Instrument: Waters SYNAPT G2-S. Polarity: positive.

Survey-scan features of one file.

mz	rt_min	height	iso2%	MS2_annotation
387.162	3.90	4.8e3	-
399.103	3.90	4.7e3	-
165.055	3.90	3.9e3	-
263.089	3.90	3.8e3	-
497.126	3.90	3.6e3	-
449.141	3.96	5.2e4	-
193.121	3.96	1.4e4	-
233.117	3.96	1.3e4	-
425.143	3.96	6.6e3	14
137.060	3.96	6.3e3	-
251.126	3.96	6.1e3	-
189.091	3.96	4.2e3	-
215.108	3.96	4.0e3	-
185.116	3.96	3.9e3	-
273.076	4.04	3.1e4	-	C15H13O5+
269.136	4.04	7.7e3	-
425.178	4.04	7.2e3	-
354.227	4.04	5.3e3	-
217.032	4.10	6.5e3	-
265.105	4.18	1.3e4	-
471.182	4.18	6.8e3	-
509.162	4.23	4.6e4	-
261.120	4.23	1.6e4	-
211.094	4.23	1.3e4	-
227.059	4.23	1.2e4	-
161.060	4.23	1.1e4	-
391.133	4.23	8.0e3	-
333.130	4.23	7.5e3	-
133.065	4.23	5.3e3	-
358.222	4.23	4.3e3	-
399.162	4.23	3.5e3	-
274.201	4.37	2.3e4	-
306.137	4.37	2.2e4	-
383.131	4.37	5.9e3	-
221.078	4.37	4.7e3	-
167.107	4.37	4.5e3	-
409.146	4.37	3.9e3	-
130.066	4.43	2.9e4	-	C9H8N+
315.129	4.43	2.0e4	-
267.120	4.43	9.7e3	-
